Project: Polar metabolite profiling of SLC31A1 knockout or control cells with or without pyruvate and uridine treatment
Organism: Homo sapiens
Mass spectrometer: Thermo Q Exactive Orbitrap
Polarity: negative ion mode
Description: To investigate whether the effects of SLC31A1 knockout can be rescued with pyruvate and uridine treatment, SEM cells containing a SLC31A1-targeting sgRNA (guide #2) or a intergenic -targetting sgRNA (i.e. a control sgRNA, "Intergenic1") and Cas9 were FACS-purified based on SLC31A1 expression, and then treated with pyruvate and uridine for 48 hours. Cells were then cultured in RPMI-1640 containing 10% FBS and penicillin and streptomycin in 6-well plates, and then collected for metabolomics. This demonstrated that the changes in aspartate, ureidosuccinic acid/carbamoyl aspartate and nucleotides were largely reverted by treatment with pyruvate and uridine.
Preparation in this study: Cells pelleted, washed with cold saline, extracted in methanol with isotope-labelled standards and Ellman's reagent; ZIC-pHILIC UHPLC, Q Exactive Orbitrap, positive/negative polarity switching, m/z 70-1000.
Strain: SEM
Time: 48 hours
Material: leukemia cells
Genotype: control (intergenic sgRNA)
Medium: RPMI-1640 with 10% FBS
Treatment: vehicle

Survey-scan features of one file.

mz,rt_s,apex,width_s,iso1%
147.019,586,1.1e5,15,-
145.051,586,1.0e5,18,-
494.084,586,1.0e5,13,-
329.052,586,8.6e4,27,-
465.089,586,7.3e4,10,-
395.084,587,2.9e5,17,22
380.052,587,1.2e5,18,-
420.072,587,1.1e6,16,-
130.999,587,5.4e5,24,-
127.999,587,4.4e5,33,-
217.036,587,3.5e5,28,-
217.016,587,2.5e5,18,-
423.040,587,2.4e5,18,-
340.061,587,2.1e5,13,-
602.135,587,1.8e5,14,-
102.028,587,1.7e5,28,-
128.980,587,1.3e5,13,-
100.988,587,1.2e5,10,-
504.008,587,1.2e5,7,-
598.038,587,1.2e5,6,-
609.089,587,1.2e5,15,-
355.053,587,1.1e5,18,-
281.028,587,1.1e5,18,-
365.037,587,1.0e5,16,-
457.057,587,1.0e5,15,-
467.085,587,9.4e4,15,-
246.975,587,8.5e4,13,-
268.076,587,8.1e4,12,-
129.056,587,7.7e4,9,-
225.041,587,7.6e4,3,-
246.034,587,7.4e4,6,-
421.043,587,7.3e4,10,-
71.014,589,1.4e6,6,-
390.037,589,1.2e6,13,-
119.035,589,9.1e5,62,-
88.012,589,5.5e5,21,-
578.961,589,4.1e5,15,24
152.981,589,3.2e5,25,-
93.035,589,1.8e5,67,-
129.030,589,1.7e5,30,-
523.074,589,1.6e5,22,-
174.013,589,1.6e5,27,-
177.004,589,1.6e5,19,-
599.019,589,1.4e5,10,-
86.025,589,1.4e5,13,-
520.991,589,9.7e4,15,-
439.053,589,9.6e4,10,-
459.077,589,9.3e4,6,-
247.967,589,9.0e4,3,-
513.091,589,8.7e4,25,-
361.041,589,8.3e4,19,-
425.004,590,6.2e5,12,-
402.061,590,1.5e6,16,32
245.972,590,1.0e6,13,-
78.959,590,5.6e5,18,-
73.029,590,5.4e5,22,-
853.059,590,4.5e5,13,31
365.054,590,3.6e5,12,-
347.043,590,2.7e5,7,-
515.056,590,2.1e5,9,23
289.057,590,1.9e5,14,-
441.049,590,1.7e5,15,-
617.033,590,1.6e5,13,-
930.089,590,1.4e5,6,-
801.120,590,1.4e5,12,-
362.042,590,1.2e5,19,-
379.966,590,1.2e5,13,-
350.036,590,1.1e5,16,-
345.083,590,9.0e4,13,-
601.073,590,8.8e4,6,-
319.048,590,7.6e4,10,-
257.982,591,5.8e5,3,-
447.991,591,4.5e5,13,30
640.029,591,1.9e5,13,27
586.993,591,9.9e4,9,-
323.029,592,1.2e6,12,13
228.052,592,4.4e5,13,-
208.047,592,2.3e5,21,-
466.002,592,2.3e5,16,-
533.066,592,2.2e5,9,-
201.982,592,1.9e5,53,-
481.039,592,1.9e5,12,-
381.543,592,1.4e5,9,-
454.092,592,1.3e5,50,-
140.983,592,1.3e5,25,-
256.236,592,1.3e5,46,-
318.095,592,1.3e5,9,-
343.030,592,1.1e5,19,-
368.009,592,1.1e5,12,-
125.002,592,1.0e5,6,-
448.005,592,9.4e4,10,-
636.060,592,7.4e4,13,-
335.976,592,7.3e4,25,-
346.057,593,1.3e6,12,10
134.047,593,8.0e5,18,-
302.534,593,7.4e5,13,-
290.968,593,2.9e5,10,-
177.041,593,2.9e5,21,-
233.030,593,1.1e5,45,-
512.089,593,1.0e5,18,-
423.116,593,9.8e4,26,-
397.100,593,9.6e4,6,-
318.048,593,7.8e4,4,-
397.044,593,7.4e4,19,-
658.036,594,1.3e5,13,-
331.031,594,1.1e5,15,-
454.572,594,7.5e4,16,-
443.014,595,5.3e5,13,21
191.011,595,3.8e5,13,-
211.035,595,3.5e5,16,-
147.035,595,3.4e5,21,-
191.027,595,3.4e5,18,-
421.074,595,3.3e5,14,-
100.012,595,3.0e5,21,-
200.998,595,2.0e5,101,-
461.025,595,2.0e5,12,-
86.033,595,1.7e5,16,-
559.098,595,1.7e5,10,-
190.951,595,1.6e5,10,-
191.031,595,1.5e5,6,-
364.058,595,1.2e5,4,-
213.002,595,1.1e5,10,-
175.032,595,1.1e5,6,-
465.069,595,1.1e5,6,-
322.079,595,1.0e5,13,-
446.075,595,9.0e4,13,-
258.039,595,8.9e4,10,-
107.999,595,8.7e4,7,-
429.030,595,8.6e4,10,-
430.063,595,7.7e4,9,-
71.014,596,1.1e6,10,-
453.089,596,5.6e5,31,-
392.036,596,5.4e5,13,-
207.051,596,1.7e5,37,-
541.084,596,1.4e5,15,-
321.066,596,1.2e5,21,-
158.925,596,1.1e5,10,-
183.030,596,9.5e4,9,-
539.000,596,7.3e4,6,-
361.018,597,2.1e5,6,-
440.999,598,2.3e5,12,-
387.058,598,9.7e4,58,-
160.025,598,9.2e4,6,-
284.042,598,9.0e4,4,-
342.077,599,3.5e5,28,28
613.144,599,2.0e5,12,23
249.025,599,1.7e5,15,-
118.998,599,1.5e5,12,-
151.994,599,1.2e5,10,-
168.991,599,1.0e5,7,-
150.002,599,9.4e4,7,-
582.110,599,9.2e4,12,-
120.999,599,8.4e4,10,-
320.063,600,4.9e5,22,-
259.986,600,2.2e5,6,-
276.073,600,1.9e5,6,-
338.073,600,1.2e5,6,-
230.067,600,8.6e4,12,-
201.004,601,8.1e5,19,9
98.025,601,2.9e5,142,-
197.996,601,1.7e5,6,-
755.081,601,1.3e5,15,-
283.068,601,1.2e5,18,-
202.072,601,1.1e5,15,-
377.035,601,1.1e5,10,60
124.040,601,9.2e4,36,-
307.989,602,1.7e5,4,-
602.989,602,1.6e5,4,-
260.992,602,8.8e4,6,-
365.994,602,7.4e4,6,-
424.043,602,1.0e6,11,-
406.032,602,1.0e6,12,-
417.053,602,7.3e5,12,11
399.042,602,6.7e5,16,18
76.012,602,3.2e5,17,-
421.025,602,2.2e5,6,-
479.085,602,2.2e5,24,-
251.041,602,1.9e5,35,-
456.993,602,1.4e5,11,-
189.021,602,1.3e5,36,-
145.051,602,1.2e5,41,-
285.025,602,1.1e5,24,-
241.036,602,1.1e5,4,-
549.094,602,1.1e5,15,-
635.048,602,1.0e5,22,-
453.994,602,9.4e4,9,-
531.051,602,8.5e4,12,-
509.059,602,8.4e4,4,-
422.989,602,8.3e4,8,-
598.104,603,1.8e5,10,27
438.983,604,1.8e5,11,27
77.013,604,1.3e5,12,-
223.025,604,1.2e5,12,-
233.011,605,1.2e5,15,-
656.025,605,1.0e5,21,26
437.020,605,5.0e5,12,-
228.997,605,4.3e5,18,-
634.048,605,4.1e5,13,-
72.993,605,2.5e5,14,-
118.051,605,8.7e4,17,-
365.084,605,8.1e4,6,-
242.031,607,1.0e5,7,-
112.004,607,8.1e4,29,-
306.986,608,1.3e6,3,15
259.985,608,2.7e5,3,-
276.073,608,2.1e5,3,-
602.988,608,1.5e5,5,-
260.993,608,9.2e4,5,-
350.976,608,8.9e4,3,-
365.995,608,8.0e4,3,-
319.080,608,7.6e4,5,-
153.990,608,1.4e5,8,-
366.069,608,1.1e5,42,-
287.042,608,1.1e5,3,-
593.101,608,1.0e5,21,-
171.103,608,9.3e4,32,-
458.040,608,9.2e4,46,-
189.041,608,8.3e4,14,-
185.112,608,8.2e4,18,-
276.988,608,7.8e4,6,-
168.013,608,7.7e4,21,-
455.085,610,2.4e5,10,16
325.078,610,9.3e4,8,-
166.054,610,7.9e4,29,-
347.041,611,1.2e5,15,-
302.052,611,3.1e5,28,-
140.035,611,1.2e5,20,-
205.035,611,1.1e5,24,-
107.999,611,9.0e4,23,-
310.989,611,8.5e4,13,-
257.982,613,1.2e6,3,-
337.042,613,6.4e5,15,11
259.985,613,2.6e5,5,-
294.083,613,1.9e5,26,-
172.958,613,1.9e5,12,-
262.057,613,1.6e5,12,-
276.988,613,1.3e5,3,-
232.046,613,1.2e5,12,-
363.058,613,8.6e4,12,-
231.028,613,7.5e4,11,-
407.009,614,1.4e5,11,-
108.992,614,1.0e5,9,-
170.010,614,9.5e4,29,-
411.079,614,9.1e4,27,-
367.070,614,8.1e4,12,-
431.084,615,3.8e5,23,18
385.026,615,1.9e5,16,-
103.004,616,9.4e5,15,-
88.988,616,4.8e5,80,-
172.025,616,2.6e5,14,-
153.990,616,1.5e5,9,-
229.012,616,1.1e5,15,-
105.023,616,1.0e5,6,-
120.999,616,9.0e4,15,-
198.062,616,9.0e4,11,-
127.004,617,1.2e6,8,-
355.016,617,1.2e5,9,-
105.016,617,1.1e5,8,-
149.046,617,1.0e5,27,-
168.984,617,7.7e4,21,-
463.073,619,1.2e5,15,-
139.004,619,1.2e5,21,-
124.994,619,9.2e4,26,-
165.067,619,7.4e4,11,-
78.959,620,8.2e5,6,-
407.084,620,5.7e5,36,-
394.031,620,3.6e5,17,-
369.032,620,2.5e5,11,17
86.025,620,1.8e5,24,-
154.003,620,1.6e5,18,-
304.992,620,1.2e5,14,-
105.023,620,1.2e5,8,-
387.042,620,1.1e5,9,-
263.944,620,9.9e4,13,-
307.007,620,9.9e4,14,-
288.997,620,9.7e4,11,-
382.551,620,8.5e4,11,-
363.002,622,1.5e6,14,-
362.006,622,3.6e5,12,-
376.021,622,2.5e5,14,-
394.034,622,1.5e5,14,-
322.045,622,5.4e5,10,-
293.052,622,3.9e5,24,11
350.037,622,2.2e5,11,-
197.996,622,2.0e5,17,-
459.079,622,2.0e5,16,-
176.936,622,1.9e5,14,-
408.047,622,1.1e5,6,-
365.037,622,1.0e5,12,-
271.046,622,9.5e4,8,-
224.980,622,8.8e4,9,-
262.952,622,8.0e4,10,-
367.052,623,8.9e5,3,-
396.961,623,7.8e5,3,-
88.988,623,7.5e5,12,-
177.029,623,4.6e5,6,-
391.033,623,4.6e5,6,-
361.022,623,3.7e5,6,-
309.047,623,3.6e5,5,-
385.063,623,3.5e5,3,-
138.986,623,3.4e5,5,-
259.023,623,2.8e5,12,-
351.057,623,2.2e5,3,-
276.073,623,2.1e5,5,-
350.976,623,2.1e5,5,-
187.025,623,2.1e5,18,-
244.059,623,2.1e5,3,-
304.061,623,1.9e5,4,-
169.014,623,1.8e5,24,-
133.009,623,1.7e5,9,-
259.985,623,1.7e5,4,-
133.019,623,1.7e5,8,-
221.030,623,1.3e5,18,-
602.988,623,1.2e5,3,-
365.054,623,1.2e5,8,-
114.020,623,1.1e5,36,-
408.087,623,1.0e5,33,-
492.941,623,9.9e4,5,-
317.033,623,9.5e4,5,-
84.009,623,9.4e4,33,-
360.026,623,8.6e4,8,-
308.981,623,8.4e4,8,-
441.069,623,7.8e4,21,-
449.074,623,7.7e4,39,-
153.946,623,7.6e4,18,-
274.057,623,7.5e4,5,-
333.060,625,3.6e5,9,6
279.073,625,9.2e4,18,-
127.004,625,1.3e6,99,-
377.018,625,1.1e6,15,14
261.949,625,1.0e6,16,-
319.012,625,9.6e5,8,13
461.058,625,8.0e5,11,21
295.068,625,5.8e5,23,11
348.026,625,3.9e5,13,-
345.059,625,3.1e5,14,-
333.028,625,2.6e5,7,-
318.016,625,2.3e5,8,-
275.022,625,1.8e5,4,-
247.027,625,1.8e5,4,-
194.947,625,1.8e5,14,-
364.005,625,1.8e5,14,-
481.065,625,1.7e5,14,-
305.033,625,1.6e5,8,-
243.062,625,1.6e5,11,-
389.073,625,1.6e5,16,-
539.070,625,1.5e5,10,-
421.063,625,1.3e5,21,-
356.063,625,1.3e5,9,-
451.053,625,1.2e5,6,-
521.059,625,1.1e5,21,-
365.016,625,9.2e4,11,-
332.032,625,7.8e4,6,-
363.058,625,7.6e4,5,-
273.073,626,3.8e5,12,-
507.044,626,1.5e5,9,-
259.046,626,2.1e5,20,-
365.074,626,1.9e5,23,-
222.062,626,1.2e5,13,-
142.015,626,9.7e4,12,-
115.040,626,8.5e4,45,-
140.035,626,8.4e4,8,-
151.051,626,8.3e4,24,-
231.015,626,7.7e4,18,-
257.031,628,1.6e5,12,-
321.028,628,1.1e5,20,-
303.036,628,7.0e5,18,14
279.036,628,1.9e5,28,-
326.975,628,1.5e5,24,-
465.091,628,1.4e5,15,-
213.041,628,1.3e5,9,-
201.041,628,1.2e5,42,-
125.995,628,1.2e5,32,-
536.058,628,1.2e5,9,-
179.048,628,1.1e5,8,-
123.056,628,9.9e4,30,-
380.065,629,1.0e6,26,17
161.046,629,9.3e5,14,-
275.041,629,7.7e5,12,10
537.054,629,4.2e5,8,18
379.068,629,2.5e5,27,-
357.970,629,2.2e5,14,21
521.115,629,2.1e5,14,18
426.041,629,1.8e5,11,-
239.077,629,1.8e5,12,-
493.064,629,1.5e5,26,-
199.025,629,1.1e5,17,-
159.030,629,1.1e5,14,-
347.003,629,1.1e5,6,-
426.982,629,7.5e4,6,-
392.016,631,1.4e6,8,-
168.991,631,6.9e5,9,-
391.089,631,3.1e5,16,19
215.033,631,9.5e4,9,-
395.064,631,8.8e4,9,-
357.047,631,8.3e4,15,-
88.988,632,9.1e5,5,-
149.009,632,1.7e5,11,-
199.171,632,1.2e5,23,-
121.041,632,1.0e5,33,-
